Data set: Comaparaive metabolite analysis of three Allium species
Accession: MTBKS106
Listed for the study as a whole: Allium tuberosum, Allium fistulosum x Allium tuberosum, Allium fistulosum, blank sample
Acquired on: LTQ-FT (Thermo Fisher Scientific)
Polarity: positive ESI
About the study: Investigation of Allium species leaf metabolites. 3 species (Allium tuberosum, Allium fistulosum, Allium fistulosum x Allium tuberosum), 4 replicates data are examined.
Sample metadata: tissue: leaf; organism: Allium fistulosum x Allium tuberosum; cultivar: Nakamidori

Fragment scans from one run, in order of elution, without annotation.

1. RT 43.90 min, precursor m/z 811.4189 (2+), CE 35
308.2506 | 2
665.7817 | 6
666.6108 | 8
680.1144 | 45
681.0423 | 13
722.3902 | 8
723.1409 | 7
727.7289 | 4
728.5467 | 2
736.5756 | 100
737.4907 | 19
787.8397 | 10
788.5978 | 12
793.2023 | 8
793.9883 | 4
801.7399 | 7
994.5198 | 3
1065.4655 | 6
1066.5081 | 5
1164.5452 | 15
1165.5328 | 9
1166.5195 | 3
1221.5846 | 5
1222.6030 | 5

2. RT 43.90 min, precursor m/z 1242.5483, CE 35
519.2603 | 36
544.1431 | 24
582.2605 | 13
593.2682 | 93
607.1562 | 75
619.9927 | 34
621.4044 | 58
648.3998 | 24
810.1832 | 100
837.8104 | 15
961.7703 | 6
969.0249 | 9
969.6499 | 16
971.2908 | 40
975.3405 | 13
1034.0348 | 18
1201.2887 | 36
1206.8057 | 10
1209.5684 | 40
1221.1527 | 44

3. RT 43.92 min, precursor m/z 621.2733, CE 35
487.2261 | 2
529.2368 | 2
533.3170 | 5
561.2798 | 100
562.2818 | 20
589.2524 | 10
593.3120 | 29
594.3391 | 6

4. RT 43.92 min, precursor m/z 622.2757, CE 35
529.2023 | 2
533.3463 | 4
534.3066 | 2
561.3103 | 100
562.3179 | 47
563.4354 | 3
589.2280 | 11
590.2474 | 5
593.3254 | 29
594.3201 | 13

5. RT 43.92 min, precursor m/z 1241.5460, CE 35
587.5599 | 16
719.1760 | 10
766.1235 | 23
793.1772 | 7
811.6159 | 10
821.1526 | 11
972.0822 | 39
983.4001 | 10
1033.9667 | 100
1043.5359 | 6
1147.2263 | 34
1147.9817 | 32
1196.6228 | 57
1210.6946 | 54
1212.8076 | 21

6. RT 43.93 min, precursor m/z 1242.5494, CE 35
431.3302 | 24
475.3871 | 43
587.2094 | 12
648.6451 | 24
715.2329 | 27
801.0571 | 12
813.6396 | 22
879.9855 | 36
937.1494 | 40
1073.5448 | 10
1090.0325 | 9
1103.9867 | 18
1133.8925 | 18
1161.6666 | 44
1179.9355 | 100
1183.1602 | 17
1184.0951 | 22
1185.2034 | 13
1213.2034 | 13
1214.4214 | 69
1224.4170 | 17

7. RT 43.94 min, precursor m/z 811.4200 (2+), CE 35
308.2020 | 3
456.2507 | 3
538.3687 | 2
666.0121 | 13
667.0270 | 3
680.0835 | 48
680.9874 | 10
722.5638 | 13
723.5953 | 2
727.6749 | 4
736.5947 | 100
737.5705 | 17
788.1342 | 18
788.9034 | 3
793.1590 | 9
794.0556 | 4
801.7851 | 9
994.4514 | 5
1065.5117 | 8
1066.5588 | 4
1164.5822 | 16
1165.5697 | 12
1166.5339 | 4
1221.5704 | 7
1222.5006 | 5

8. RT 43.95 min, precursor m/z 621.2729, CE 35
487.2676 | 2
529.2642 | 3
533.2496 | 5
561.2781 | 100
562.2272 | 19
589.2840 | 10
593.2646 | 29
594.3795 | 6

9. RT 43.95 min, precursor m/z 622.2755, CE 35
487.3304 | 2
529.2156 | 2
533.3315 | 4
561.2911 | 100
562.2985 | 47
563.3672 | 3
589.2741 | 11
590.2721 | 5
593.3558 | 28
594.3564 | 13

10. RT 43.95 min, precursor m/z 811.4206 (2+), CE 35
308.1891 | 3
421.1376 | 2
439.2317 | 2
456.3763 | 3
555.3260 | 2
609.2833 | 2
666.0901 | 19
667.0711 | 3
680.1188 | 75
680.9715 | 18
722.4185 | 11
723.1445 | 8
727.6946 | 7
728.5040 | 3
736.3467 | 85
736.9960 | 100
737.9023 | 5
788.1461 | 30
789.0259 | 9
793.0427 | 10
794.1044 | 7
801.7319 | 8
994.3914 | 6
995.5964 | 4
1065.4965 | 11
1066.4734 | 5
1164.5872 | 26
1165.6144 | 17
1166.5620 | 6
1221.5330 | 9
1222.5774 | 8

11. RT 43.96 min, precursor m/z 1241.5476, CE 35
623.5258 | 59
678.3251 | 11
739.1716 | 25
806.5669 | 29
812.0993 | 29
839.9650 | 55
883.2913 | 14
929.8389 | 12
974.3727 | 100
980.7297 | 15
997.4597 | 38
1058.5900 | 21
1138.2832 | 64
1141.2288 | 24
1177.8165 | 10
1196.3706 | 25
1209.8347 | 42
1213.6560 | 12
1219.6334 | 8

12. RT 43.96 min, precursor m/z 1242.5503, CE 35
390.2935 | 10
394.1821 | 40
448.1055 | 13
621.3989 | 96
647.3727 | 57
768.3079 | 25
814.4022 | 57
839.9922 | 21
859.6560 | 15
948.7458 | 21
969.5785 | 76
972.7657 | 100
974.2888 | 13
976.3833 | 18
1060.3647 | 30
1069.9130 | 13
1080.6882 | 38
1113.6075 | 31
1122.4451 | 10
1209.5857 | 89
1211.0441 | 53
1213.5116 | 78
1214.3494 | 89
1224.7058 | 31

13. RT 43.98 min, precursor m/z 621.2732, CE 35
487.2613 | 2
529.3152 | 3
533.3476 | 5
561.3062 | 100
562.3701 | 20
589.2133 | 11
590.3057 | 2
593.3421 | 30
594.3514 | 6

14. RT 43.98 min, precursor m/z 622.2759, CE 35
529.2232 | 3
533.3161 | 4
534.3605 | 3
561.3480 | 100
562.3050 | 54
563.3373 | 5
589.2226 | 10
590.2217 | 6
593.3567 | 26
594.3362 | 15

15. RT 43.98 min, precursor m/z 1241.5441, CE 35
439.9630 | 20
573.1331 | 41
757.5743 | 30
764.2596 | 28
838.4551 | 100
874.0227 | 12
900.2343 | 28
963.5121 | 22
966.5289 | 20
972.8340 | 21
974.0387 | 57
1098.6608 | 35
1112.7871 | 25
1121.7761 | 17
1135.6951 | 23
1163.1976 | 38
1208.4425 | 26
1209.4508 | 57
1213.5952 | 43
1219.2971 | 93
1223.8949 | 54

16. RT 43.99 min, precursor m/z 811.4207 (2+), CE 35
308.2826 | 5
439.3210 | 3
456.1869 | 4
555.3559 | 2
626.3881 | 3
665.8006 | 15
666.4584 | 16
667.0594 | 3
671.1403 | 3
679.7794 | 53
680.5103 | 57
681.4362 | 4
722.3815 | 9
723.0345 | 14
723.8126 | 3
727.6776 | 9
728.6904 | 4
736.3172 | 100
736.9304 | 100
737.6543 | 26
787.9324 | 20
788.6145 | 16
792.7466 | 3
793.6194 | 15
801.7576 | 15
994.4919 | 9
995.4524 | 2
1065.4121 | 14
1066.5111 | 10
1136.5265 | 2
1164.5569 | 28
1165.5377 | 20
1166.6865 | 6
1221.5144 | 9
1222.5918 | 10
1223.6238 | 3

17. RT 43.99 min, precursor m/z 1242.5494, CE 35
517.2292 | 19
541.3771 | 25
563.3740 | 9
589.7126 | 12
616.1514 | 42
637.3705 | 100
647.9344 | 83
674.1305 | 40
706.6309 | 24
718.3667 | 28
810.4722 | 87
964.2283 | 13
1033.2427 | 35
1069.1365 | 51
1122.5757 | 35
1179.3090 | 12
1203.2766 | 36
1214.9890 | 26
1223.6697 | 21

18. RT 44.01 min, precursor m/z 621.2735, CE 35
529.1922 | 2
533.3326 | 5
561.2899 | 100
562.3766 | 20
589.2115 | 10
590.2659 | 2
593.3070 | 28
594.3806 | 7

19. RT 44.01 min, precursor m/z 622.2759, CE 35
529.2073 | 3
533.2828 | 4
534.2932 | 2
561.2844 | 100
562.2817 | 49
563.2707 | 5
589.2412 | 11
590.2883 | 6
593.2753 | 29
594.2796 | 15

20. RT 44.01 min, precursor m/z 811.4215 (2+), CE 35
308.2352 | 2
665.7543 | 9
666.5056 | 6
671.3562 | 2
680.0479 | 49
681.0396 | 9
722.3474 | 6
722.9833 | 8
727.7376 | 5
728.5717 | 2
736.5287 | 100
737.4947 | 20
788.1201 | 18
789.1290 | 4
793.2311 | 7
794.0685 | 4
801.7868 | 7
994.3964 | 4
1065.4875 | 7
1066.4785 | 5
1164.5249 | 14
1165.5156 | 10
1166.6183 | 4
1221.5723 | 6
1222.6116 | 4

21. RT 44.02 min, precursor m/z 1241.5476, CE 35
478.5628 | 20
485.0564 | 31
645.8746 | 96
695.1917 | 20
737.6490 | 55
838.4306 | 20
885.3677 | 93
954.3771 | 14
970.0979 | 21
974.5144 | 55
1051.1259 | 48
1054.0929 | 66
1059.4922 | 85
1093.5071 | 18
1094.8962 | 43
1121.2565 | 32
1180.9054 | 28
1195.2206 | 45
1208.7820 | 89
1212.7292 | 43
1213.8190 | 39
1219.5605 | 100

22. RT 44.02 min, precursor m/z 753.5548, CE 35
227.9683 | 7
311.2060 | 6
313.2840 | 21
335.0434 | 7
338.2485 | 8
341.0896 | 8
369.3135 | 7
401.8970 | 7
439.2592 | 18
443.2123 | 12
449.4956 | 7
479.2934 | 10
487.2144 | 41
497.5658 | 7
537.2986 | 7
547.2305 | 6
552.2846 | 7
559.8011 | 7
573.4871 | 16
606.3295 | 8
609.3301 | 7
612.3666 | 19
657.4518 | 7
675.5922 | 30
680.8168 | 8
693.2413 | 15
696.5967 | 12
697.2000 | 6
699.2861 | 11
699.9995 | 9
703.4330 | 8
707.1440 | 14
717.4471 | 30
721.6458 | 15
735.3541 | 100
739.3364 | 10

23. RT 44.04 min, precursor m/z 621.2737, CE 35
487.2794 | 3
529.2484 | 3
533.2974 | 4
561.3136 | 100
562.2982 | 20
589.2476 | 10
593.3484 | 25
594.3148 | 6

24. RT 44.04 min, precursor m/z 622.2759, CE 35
533.2645 | 3
534.3820 | 3
561.3384 | 100
562.3008 | 52
563.3427 | 6
589.2054 | 10
590.2322 | 5
593.3138 | 29
594.2786 | 17

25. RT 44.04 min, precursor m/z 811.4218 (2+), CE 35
308.1609 | 2
439.2295 | 2
665.8313 | 8
666.5840 | 9
680.0321 | 50
681.0074 | 9
722.6240 | 15
723.5837 | 2
727.6810 | 4
728.5875 | 2
736.5894 | 100
737.4985 | 21
788.1388 | 19
789.0278 | 6
792.9969 | 4
793.6629 | 7
801.7216 | 6
994.4114 | 4
995.4650 | 3
1065.5352 | 10
1066.5051 | 5
1164.5715 | 17
1165.5963 | 10
1166.6067 | 4
1221.5750 | 8
1222.5078 | 6
1223.5898 | 3

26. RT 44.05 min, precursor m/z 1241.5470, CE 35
384.2640 | 36
521.8354 | 56
535.2733 | 24
603.4218 | 14
605.4552 | 18
644.3094 | 45
672.1816 | 22
701.2926 | 39
717.5339 | 36
832.3042 | 12
925.5604 | 12
940.5765 | 46
963.1266 | 11
967.9491 | 49
971.3047 | 22
973.4683 | 100
1021.7693 | 34
1098.7207 | 23
1151.3938 | 44
1155.7284 | 40
1179.8386 | 31
1183.8593 | 23
1208.7664 | 17
1213.7815 | 42
1222.7847 | 48

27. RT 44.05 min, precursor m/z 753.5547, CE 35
235.2310 | 13
317.1962 | 15
335.2538 | 24
350.3283 | 13
351.2687 | 28
355.3550 | 23
393.2534 | 30
404.7859 | 24
405.4066 | 22
430.3361 | 13
440.9351 | 18
443.0390 | 17
454.7787 | 21
461.1815 | 19
470.0165 | 16
484.7304 | 24
497.2496 | 42
499.3314 | 25
543.4449 | 19
565.2983 | 13
589.3870 | 19
591.3937 | 27
612.6016 | 24
621.4371 | 15
640.9604 | 24
657.3028 | 32
659.6528 | 16
682.2651 | 16
687.8082 | 14
693.2615 | 32
707.6047 | 13
717.2071 | 32
721.1622 | 18
734.9437 | 82
735.6043 | 100
736.7922 | 48

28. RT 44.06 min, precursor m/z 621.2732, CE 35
487.3201 | 2
533.3331 | 5
561.2532 | 100
562.2619 | 21
589.2015 | 10
590.2572 | 2
593.3530 | 28
594.3803 | 6

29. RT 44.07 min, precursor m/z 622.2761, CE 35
529.1769 | 2
533.3234 | 3
534.3792 | 3
561.2906 | 100
562.2546 | 51
563.3038 | 4
589.2458 | 11
590.2809 | 5
593.2869 | 29
594.3276 | 15

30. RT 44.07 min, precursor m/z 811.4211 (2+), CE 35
308.2429 | 3
456.2834 | 3
665.8387 | 9
666.5891 | 8
679.8828 | 35
680.5942 | 36
722.6508 | 13
723.5905 | 4
727.5915 | 6
728.3121 | 3
736.5867 | 100
737.5391 | 20
787.8395 | 11
788.5110 | 17
793.2625 | 6
794.0348 | 4
801.6993 | 8
994.5261 | 4
995.5383 | 3
1065.4380 | 9
1066.5015 | 4
1164.5424 | 19
1165.4856 | 13
1166.5452 | 3
1221.5513 | 7
1222.5752 | 4

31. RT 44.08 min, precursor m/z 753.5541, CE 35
247.1981 | 7
261.1998 | 7
293.1356 | 8
307.3349 | 6
345.1151 | 10
355.3878 | 7
357.4037 | 6
437.3459 | 14
469.9913 | 16
473.1370 | 7
501.1971 | 16
518.7773 | 10
531.7119 | 19
553.5534 | 7
573.2106 | 8
579.0273 | 6
591.0553 | 9
604.0449 | 15
609.5182 | 11
610.9050 | 6
612.5094 | 8
614.5366 | 8
622.9268 | 9
672.7460 | 8
675.4036 | 21
681.3412 | 7
699.4232 | 11
703.5079 | 12
707.1769 | 11
709.3170 | 10
717.3449 | 34
730.4442 | 11
732.6326 | 10
735.3196 | 100
739.4645 | 17
744.4716 | 19

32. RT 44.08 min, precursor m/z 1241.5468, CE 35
454.8709 | 42
535.0439 | 53
583.2072 | 12
594.2717 | 61
812.1235 | 80
859.5298 | 30
962.2677 | 28
973.5110 | 30
1068.6295 | 12
1082.7135 | 57
1084.9943 | 30
1096.4141 | 58
1151.6769 | 11
1184.8464 | 9
1195.1510 | 94
1197.1652 | 36
1201.4026 | 100
1205.9657 | 55
1207.1411 | 10
1210.3906 | 57
1213.0388 | 98
1226.4388 | 35

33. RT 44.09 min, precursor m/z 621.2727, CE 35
529.1891 | 2
533.3369 | 5
561.2598 | 100
562.2530 | 18
589.2394 | 11
593.3127 | 31
594.2921 | 5

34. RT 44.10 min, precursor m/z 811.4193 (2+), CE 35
308.1513 | 3
456.2535 | 2
538.3600 | 2
666.0364 | 16
666.9092 | 3
680.0669 | 46
680.9918 | 11
722.6124 | 14
723.6232 | 3
728.0573 | 5
736.5926 | 100
737.4857 | 18
788.1007 | 18
789.1204 | 3
793.1714 | 8
794.2213 | 6
801.7702 | 5
994.4226 | 5
1065.4792 | 8
1066.5496 | 4
1164.5176 | 17
1165.5171 | 11
1166.5676 | 4
1221.5969 | 7
1222.5925 | 4

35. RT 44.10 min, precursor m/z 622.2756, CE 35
529.2155 | 2
533.2552 | 4
534.2809 | 2
561.3079 | 100
562.2645 | 41
589.2734 | 10
590.3030 | 4
593.3099 | 26
594.2902 | 12

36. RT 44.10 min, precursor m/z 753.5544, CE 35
238.7888 | 14
332.2773 | 18
369.3228 | 11
405.2526 | 7
413.5017 | 6
426.9176 | 5
441.0737 | 5
445.3181 | 7
457.3332 | 7
461.4053 | 7
477.3296 | 11
479.3455 | 16
487.0988 | 16
501.2993 | 17
522.6442 | 11
553.4045 | 21
568.6368 | 8
573.3820 | 5
591.7059 | 5
610.9247 | 10
612.0982 | 6
633.1869 | 9
642.5761 | 8
661.0786 | 6
664.6757 | 5
673.1783 | 7
681.5364 | 7
687.8092 | 12
697.3658 | 6
699.1349 | 5
709.3396 | 18
716.5348 | 19
717.6002 | 13
735.3588 | 100
736.4859 | 19
739.5493 | 6

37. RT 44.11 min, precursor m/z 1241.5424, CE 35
491.9711 | 26
617.4479 | 12
811.1682 | 85
813.4086 | 37
964.8701 | 90
972.5488 | 34
983.0254 | 56
1068.8359 | 32
1106.1713 | 83
1110.4141 | 42
1152.2622 | 37
1178.8464 | 49
1180.4482 | 44
1199.9360 | 27
1204.7292 | 90
1212.1150 | 31
1218.6240 | 100
1222.4536 | 28

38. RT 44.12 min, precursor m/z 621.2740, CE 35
529.1757 | 2
533.3199 | 5
561.2936 | 100
562.3278 | 20
589.2054 | 9
593.2827 | 28
594.3400 | 6

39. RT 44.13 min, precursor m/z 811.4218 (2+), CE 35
308.2414 | 4
439.2233 | 3
456.3785 | 3
538.0960 | 4
555.2973 | 2
626.3206 | 3
665.7598 | 11
666.6725 | 16
671.0423 | 2
680.0717 | 91
680.9601 | 17
722.6375 | 30
723.5363 | 2
728.0396 | 7
736.3071 | 100
736.9153 | 84
737.5529 | 29
788.0919 | 31
789.0204 | 8
793.2651 | 12
794.0967 | 7
801.6504 | 9
994.4803 | 5
995.5135 | 3
1065.5154 | 15
1066.4985 | 8
1067.5066 | 3
1164.5392 | 26
1165.5891 | 20
1166.6008 | 4
1221.5583 | 10
1222.5845 | 7
1223.7388 | 3

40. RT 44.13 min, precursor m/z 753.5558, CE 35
217.0329 | 15
292.1835 | 10
341.3860 | 19
349.2162 | 20
379.3842 | 18
381.2856 | 12
407.4299 | 13
424.9788 | 31
426.8224 | 12
443.1126 | 26
461.2639 | 23
473.3273 | 11
477.2976 | 12
479.2377 | 18
484.9958 | 19
487.1326 | 17
499.4022 | 14
501.0978 | 56
502.1635 | 14
553.2519 | 17
583.3453 | 15
590.8854 | 27
607.1977 | 16
609.0608 | 14
612.1140 | 22
613.1780 | 23
657.5440 | 12
675.2934 | 40
679.1125 | 13
681.7742 | 14
699.4822 | 56
700.2682 | 15
717.3900 | 36
725.6621 | 12
735.2526 | 100
738.7368 | 24
